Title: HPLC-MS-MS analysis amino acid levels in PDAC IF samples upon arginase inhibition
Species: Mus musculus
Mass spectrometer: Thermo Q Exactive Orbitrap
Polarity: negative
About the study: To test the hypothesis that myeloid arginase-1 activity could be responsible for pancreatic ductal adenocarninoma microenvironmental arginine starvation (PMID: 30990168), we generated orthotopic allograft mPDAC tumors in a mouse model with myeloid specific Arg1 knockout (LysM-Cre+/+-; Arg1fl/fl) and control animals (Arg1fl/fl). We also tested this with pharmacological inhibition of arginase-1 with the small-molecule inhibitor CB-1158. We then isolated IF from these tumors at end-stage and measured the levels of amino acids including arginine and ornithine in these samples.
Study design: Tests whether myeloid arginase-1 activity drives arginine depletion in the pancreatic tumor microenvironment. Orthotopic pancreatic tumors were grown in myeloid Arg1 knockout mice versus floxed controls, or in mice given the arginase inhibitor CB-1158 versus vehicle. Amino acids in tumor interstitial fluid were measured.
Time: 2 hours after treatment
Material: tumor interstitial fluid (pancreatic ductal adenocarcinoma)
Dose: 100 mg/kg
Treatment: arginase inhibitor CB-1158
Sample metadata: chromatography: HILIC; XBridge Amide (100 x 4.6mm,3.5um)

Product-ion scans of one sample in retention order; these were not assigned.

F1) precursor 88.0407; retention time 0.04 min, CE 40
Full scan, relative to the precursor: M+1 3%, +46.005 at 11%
(58.228 2); (88.041 100)

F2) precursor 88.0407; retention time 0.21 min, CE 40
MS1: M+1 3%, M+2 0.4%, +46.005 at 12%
(51.645 1); (68.668 1); (85.565 1); (88.041 100)

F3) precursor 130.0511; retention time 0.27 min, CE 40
(88.041 100); (130.051 23)

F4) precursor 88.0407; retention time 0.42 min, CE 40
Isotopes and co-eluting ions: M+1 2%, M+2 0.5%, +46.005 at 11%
(52.104 1); (88.041 100)

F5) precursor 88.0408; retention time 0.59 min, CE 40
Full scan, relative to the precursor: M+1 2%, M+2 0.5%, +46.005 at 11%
(68.384 1); (76.112 2); (88.041 100)

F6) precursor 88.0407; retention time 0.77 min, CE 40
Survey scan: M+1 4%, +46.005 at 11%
(54.280 1); (55.665 1); (63.788 1); (64.299 1); (68.328 1); (71.014 2); (74.523 1); (80.731 1); (88.041 100)

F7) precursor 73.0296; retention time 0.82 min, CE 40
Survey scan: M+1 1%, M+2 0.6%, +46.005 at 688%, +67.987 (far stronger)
(51.433 94); (58.415 100); (60.660 100)

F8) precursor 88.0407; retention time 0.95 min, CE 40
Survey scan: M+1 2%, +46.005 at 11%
(50.810 1); (54.414 1); (54.624 1); (57.994 1); (60.855 1); (71.014 1); (88.041 100)

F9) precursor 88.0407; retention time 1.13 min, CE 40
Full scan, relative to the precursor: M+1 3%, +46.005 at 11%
(60.434 1); (70.745 1); (76.885 1); (81.212 1); (88.041 100)

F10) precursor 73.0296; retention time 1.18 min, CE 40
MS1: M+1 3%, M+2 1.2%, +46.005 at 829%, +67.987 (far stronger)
(50.509 76); (50.857 100); (62.868 100); (71.256 95)

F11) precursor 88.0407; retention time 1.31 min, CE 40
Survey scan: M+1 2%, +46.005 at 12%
(57.948 1); (58.278 1); (64.371 2); (72.912 2); (82.300 2); (88.041 100)

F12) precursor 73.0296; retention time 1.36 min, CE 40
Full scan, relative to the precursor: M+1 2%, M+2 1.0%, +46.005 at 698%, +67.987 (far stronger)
(54.342 78); (57.993 100); (58.469 82); (62.437 77)

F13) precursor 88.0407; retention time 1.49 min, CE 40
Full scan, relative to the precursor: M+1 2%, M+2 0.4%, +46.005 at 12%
(64.080 1); (70.958 1); (76.942 2); (88.041 100)

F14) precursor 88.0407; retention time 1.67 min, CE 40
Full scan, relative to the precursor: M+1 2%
(62.222 1); (63.689 1); (66.047 1); (88.041 100)

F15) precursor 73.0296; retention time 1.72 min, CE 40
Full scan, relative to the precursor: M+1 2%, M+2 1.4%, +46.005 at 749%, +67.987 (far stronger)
(54.925 83); (56.589 80); (65.304 100); (66.882 94)

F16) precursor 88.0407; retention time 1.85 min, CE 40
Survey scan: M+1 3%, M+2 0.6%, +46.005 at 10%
(54.299 1); (54.554 1); (71.014 1); (79.678 1); (88.041 100)

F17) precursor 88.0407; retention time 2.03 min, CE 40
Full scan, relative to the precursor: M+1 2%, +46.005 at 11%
(88.041 100)

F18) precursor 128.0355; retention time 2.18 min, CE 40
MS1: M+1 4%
(82.030 2); (128.036 100)

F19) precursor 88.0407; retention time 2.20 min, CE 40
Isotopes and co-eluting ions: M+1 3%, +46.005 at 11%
(50.501 1); (71.014 1); (76.282 1); (88.041 100)

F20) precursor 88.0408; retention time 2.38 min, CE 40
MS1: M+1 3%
(66.856 1); (71.014 2); (77.746 1); (88.041 100)

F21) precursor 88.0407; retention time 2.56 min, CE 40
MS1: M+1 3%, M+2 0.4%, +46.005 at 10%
(52.337 1); (53.751 1); (59.595 1); (61.145 1); (70.673 1); (80.294 1); (88.041 100)

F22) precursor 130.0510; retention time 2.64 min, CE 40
(88.041 100); (130.051 46)

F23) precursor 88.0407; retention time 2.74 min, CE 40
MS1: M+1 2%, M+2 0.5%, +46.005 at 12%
(59.861 1); (88.041 100)

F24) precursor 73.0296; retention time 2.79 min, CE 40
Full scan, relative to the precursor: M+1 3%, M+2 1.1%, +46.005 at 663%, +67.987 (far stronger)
(57.994 100)

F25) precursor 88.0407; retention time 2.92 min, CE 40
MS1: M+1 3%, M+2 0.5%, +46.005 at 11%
(69.565 1); (71.051 2); (78.259 1); (88.041 100)

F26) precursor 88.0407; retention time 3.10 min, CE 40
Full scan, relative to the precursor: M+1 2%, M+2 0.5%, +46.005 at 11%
(55.692 1); (60.053 1); (81.791 1); (88.041 100)

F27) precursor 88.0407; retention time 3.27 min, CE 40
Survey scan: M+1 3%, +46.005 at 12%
(62.149 1); (65.084 1); (69.106 1); (72.621 1); (85.794 1); (88.041 100)

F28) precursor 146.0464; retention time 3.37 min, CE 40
(59.347 51); (63.302 57); (68.627 48); (71.040 50); (73.862 52); (75.303 46); (106.839 50); (118.030 100)

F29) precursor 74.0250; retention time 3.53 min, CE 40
(74.025 100)

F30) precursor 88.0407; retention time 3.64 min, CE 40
(56.006 1); (88.041 100)

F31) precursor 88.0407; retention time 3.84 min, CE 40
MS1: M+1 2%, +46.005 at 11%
(54.697 1); (60.982 1); (63.022 1); (72.627 1); (88.041 100)

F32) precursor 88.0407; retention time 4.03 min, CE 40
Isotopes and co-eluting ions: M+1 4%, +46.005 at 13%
(55.683 1); (60.117 1); (64.643 1); (67.150 1); (71.014 1); (78.736 1); (88.041 100)

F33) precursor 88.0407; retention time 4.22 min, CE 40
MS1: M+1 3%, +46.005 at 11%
(72.315 2); (77.558 1); (88.041 100)

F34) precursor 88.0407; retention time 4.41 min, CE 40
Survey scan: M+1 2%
(51.824 1); (55.780 2); (57.113 1); (60.913 1); (67.395 2); (75.297 1); (88.041 100)

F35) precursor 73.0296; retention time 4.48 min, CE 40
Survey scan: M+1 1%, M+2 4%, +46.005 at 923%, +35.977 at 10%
(52.432 100)

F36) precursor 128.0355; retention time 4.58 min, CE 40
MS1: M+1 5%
(118.998 1); (128.036 100)

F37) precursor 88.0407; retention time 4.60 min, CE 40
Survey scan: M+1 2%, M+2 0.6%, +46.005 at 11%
(54.115 1); (66.773 1); (80.873 1); (88.041 100)

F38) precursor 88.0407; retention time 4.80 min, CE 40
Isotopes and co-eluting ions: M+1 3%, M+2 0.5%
(57.362 1); (65.722 1); (72.038 1); (72.840 1); (74.635 1); (88.041 100)

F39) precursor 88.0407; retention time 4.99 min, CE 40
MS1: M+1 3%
(51.183 1); (56.853 1); (88.041 100)

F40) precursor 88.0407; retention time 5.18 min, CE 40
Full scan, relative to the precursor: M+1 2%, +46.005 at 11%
(51.339 1); (64.445 1); (88.041 100)

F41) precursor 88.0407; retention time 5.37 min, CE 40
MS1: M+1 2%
(68.931 1); (88.041 100)

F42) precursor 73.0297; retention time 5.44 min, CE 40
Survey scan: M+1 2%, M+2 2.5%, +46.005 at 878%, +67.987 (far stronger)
(54.571 95); (55.909 95); (56.464 85); (64.098 100)

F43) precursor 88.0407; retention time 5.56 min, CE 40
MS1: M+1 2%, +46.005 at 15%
(53.428 1); (56.415 1); (71.013 2); (88.041 100)

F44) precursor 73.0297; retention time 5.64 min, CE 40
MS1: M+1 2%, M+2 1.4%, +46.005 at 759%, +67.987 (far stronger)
(57.993 100)

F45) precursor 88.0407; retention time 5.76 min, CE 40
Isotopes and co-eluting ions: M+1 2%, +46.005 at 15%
(71.014 1); (78.903 1); (88.041 100)

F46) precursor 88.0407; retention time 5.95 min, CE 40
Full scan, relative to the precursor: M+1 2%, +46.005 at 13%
(57.345 1); (59.442 1); (83.931 1); (88.041 100)

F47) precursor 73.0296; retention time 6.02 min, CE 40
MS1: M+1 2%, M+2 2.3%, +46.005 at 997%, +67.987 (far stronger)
(50.041 98); (62.438 100)

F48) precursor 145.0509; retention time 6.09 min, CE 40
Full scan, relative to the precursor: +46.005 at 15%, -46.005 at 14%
(59.014 90); (60.973 51); (75.925 63); (102.065 100); (104.991 64); (112.958 75); (116.035 63); (134.870 59)

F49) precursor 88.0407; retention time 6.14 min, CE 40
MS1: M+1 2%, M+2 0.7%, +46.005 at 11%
(50.378 1); (54.704 1); (55.619 1); (61.228 1); (61.351 1); (67.355 1); (71.014 2); (88.041 100)

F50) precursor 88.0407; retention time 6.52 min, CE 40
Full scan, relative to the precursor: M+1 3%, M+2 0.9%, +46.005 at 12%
(71.014 2); (74.156 2); (81.718 2); (88.041 100)

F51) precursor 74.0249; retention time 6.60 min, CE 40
(65.192 2); (74.025 100)

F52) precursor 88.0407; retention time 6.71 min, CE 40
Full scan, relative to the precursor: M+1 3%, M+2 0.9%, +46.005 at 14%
(71.745 1); (76.166 1); (88.041 100)

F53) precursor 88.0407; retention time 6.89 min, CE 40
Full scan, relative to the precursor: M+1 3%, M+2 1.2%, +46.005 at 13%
(65.081 2); (71.014 5); (88.041 100)

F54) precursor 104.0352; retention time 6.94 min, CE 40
(57.034 40); (58.038 82); (72.009 100); (74.025 84); (104.036 57)

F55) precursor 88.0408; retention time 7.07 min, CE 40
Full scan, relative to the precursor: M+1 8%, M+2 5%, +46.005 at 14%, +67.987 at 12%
(71.014 16); (88.041 100)

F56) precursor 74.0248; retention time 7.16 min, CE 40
(55.508 2); (56.506 2); (58.368 3); (59.384 3); (71.288 2); (72.197 3); (74.025 100)

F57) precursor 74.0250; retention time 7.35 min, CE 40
(74.025 100)

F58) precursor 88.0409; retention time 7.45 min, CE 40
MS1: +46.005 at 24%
(59.014 2); (71.014 34); (72.993 2); (88.041 100)

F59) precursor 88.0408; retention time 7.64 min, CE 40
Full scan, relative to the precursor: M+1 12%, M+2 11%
(57.013 1); (63.085 1); (71.014 18); (88.041 100)

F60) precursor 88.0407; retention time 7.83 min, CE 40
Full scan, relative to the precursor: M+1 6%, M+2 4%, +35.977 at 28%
(59.014 3); (71.014 12); (78.918 1); (88.041 100)
